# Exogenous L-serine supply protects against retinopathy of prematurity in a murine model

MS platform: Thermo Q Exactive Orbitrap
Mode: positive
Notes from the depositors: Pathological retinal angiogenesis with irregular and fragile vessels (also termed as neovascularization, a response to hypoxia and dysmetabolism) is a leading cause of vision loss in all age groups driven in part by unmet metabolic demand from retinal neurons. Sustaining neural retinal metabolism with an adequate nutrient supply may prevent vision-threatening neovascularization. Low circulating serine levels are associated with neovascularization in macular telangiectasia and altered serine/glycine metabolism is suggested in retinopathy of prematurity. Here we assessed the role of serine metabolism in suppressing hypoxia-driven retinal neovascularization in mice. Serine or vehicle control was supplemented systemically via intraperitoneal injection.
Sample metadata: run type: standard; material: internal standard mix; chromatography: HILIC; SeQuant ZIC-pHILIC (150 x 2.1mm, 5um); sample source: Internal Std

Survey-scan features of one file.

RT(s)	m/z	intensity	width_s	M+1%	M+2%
10	108.0810	7.9e4	7	-	-
11	233.9141	7.4e5	11	4	90
11	237.9104	1.3e5	11	-	-
29	349.0737	9.0e4	156	-	-
34	103.9554	1.2e5	11	-	-
41	101.0712	2.8e5	5	-	-
41	73.0766	2.5e5	9	-	-
41	75.0558	9.5e4	8	-	-
41	87.0558	9.5e4	5	-	-
41	102.0665	7.0e4	5	-	-
59	103.9554	1.4e5	30	-	-
62	98.0716	8.6e5	8	3	-
62	122.0713	3.7e5	7	-	-
62	110.0715	3.4e5	7	3	-
62	137.0820	2.8e5	7	-	-
62	112.0871	2.7e5	8	-	-
62	140.0816	2.5e5	7	-	-
62	99.0556	2.0e5	34	4	-
62	84.0561	1.7e5	16	-	-
62	126.0661	1.6e5	7	-	-
62	136.0867	1.2e5	7	-	-
62	113.0711	1.2e5	9	-	-
62	138.0660	1.2e5	7	-	-
62	100.0509	1.2e5	8	-	-
62	125.0821	1.2e5	8	-	-
62	152.0815	1.1e5	12	-	-
62	151.0976	1.1e5	7	-	-
62	95.0608	1.0e5	8	-	-
62	123.0665	1.0e5	7	-	-
62	153.0767	8.9e4	5	-	-
62	85.0401	8.8e4	10	-	-
62	111.0555	8.6e4	8	-	-
62	156.0764	8.5e4	7	-	-
62	179.0922	8.4e4	7	-	-
62	154.0971	8.3e4	7	-	-
62	128.0818	8.1e4	8	-	-
62	99.0669	8.0e4	7	-	-
62	149.0819	7.8e4	8	-	-
62	141.0769	7.3e4	7	-	-
62	124.0505	7.0e4	5	-	-
